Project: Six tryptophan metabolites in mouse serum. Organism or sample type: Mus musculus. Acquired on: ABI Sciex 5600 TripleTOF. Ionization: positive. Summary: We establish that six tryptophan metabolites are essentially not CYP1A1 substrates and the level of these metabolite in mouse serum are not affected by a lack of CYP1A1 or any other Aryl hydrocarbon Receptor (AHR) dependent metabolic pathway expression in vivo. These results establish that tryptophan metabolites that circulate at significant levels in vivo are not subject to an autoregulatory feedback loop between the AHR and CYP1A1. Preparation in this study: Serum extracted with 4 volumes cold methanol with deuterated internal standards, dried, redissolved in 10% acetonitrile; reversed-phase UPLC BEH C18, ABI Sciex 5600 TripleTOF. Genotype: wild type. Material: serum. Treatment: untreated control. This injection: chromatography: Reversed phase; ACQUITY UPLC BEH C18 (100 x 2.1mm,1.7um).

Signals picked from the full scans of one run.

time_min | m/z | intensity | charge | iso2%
16.75 | 265.2501 | 8.9e2 | - | -
16.75 | 367.2703 | 8.4e2 | - | -
16.75 | 445.2495 | 7.1e2 | - | -
16.75 | 433.2830 | 7.1e2 | - | -
16.75 | 413.2679 | 5.0e2 | - | -
16.75 | 570.3886 | 5.0e2 | - | -
16.75 | 431.3886 | 4.2e2 | - | -
16.75 | 249.1847 | 3.8e2 | - | -
16.79 | 309.2797 | 1.4e3 | - | -
16.79 | 268.2646 | 9.1e2 | - | -
16.79 | 962.5561 | 7.4e2 | - | -
16.79 | 884.5262 | 6.7e2 | - | -
16.79 | 408.2416 | 6.6e2 | - | -
16.79 | 799.5693 | 6.4e2 | - | -
16.79 | 622.4809 | 5.6e2 | - | -
16.79 | 608.4014 | 5.6e2 | - | -
16.79 | 305.2474 | 5.4e2 | - | -
16.79 | 195.1027 | 5.0e2 | - | -
16.79 | 313.1445 | 5.0e2 | - | -
16.79 | 393.2349 | 4.9e2 | - | -
16.79 | 98.0002 | 3.1e2 | - | -
16.83 | 293.2844 | 1.1e3 | - | -
16.83 | 365.1977 | 7.3e2 | - | -
16.83 | 598.3850 | 5.2e2 | - | -
16.83 | 457.3502 | 4.5e2 | - | -
16.87 | 341.1659 | 1.9e3 | - | -
16.87 | 518.3216 | 8.0e2 | - | -
16.87 | 752.5233 | 7.8e2 | 1 | -
16.87 | 329.1589 | 5.6e2 | - | -
16.87 | 293.1993 | 5.5e2 | - | -
16.87 | 894.5417 | 5.2e2 | - | -
16.87 | 373.1858 | 5.1e2 | - | -
16.87 | 532.3926 | 4.9e2 | - | -
16.87 | 311.2567 | 4.7e2 | - | -
16.87 | 622.3085 | 4.7e2 | - | -
16.87 | 571.4618 | 4.4e2 | - | -
16.87 | 313.1636 | 3.9e2 | - | -
16.87 | 396.2628 | 3.9e2 | - | -
16.91 | 526.4319 | 2.0e3 | - | -
16.91 | 774.5636 | 1.4e3 | - | -
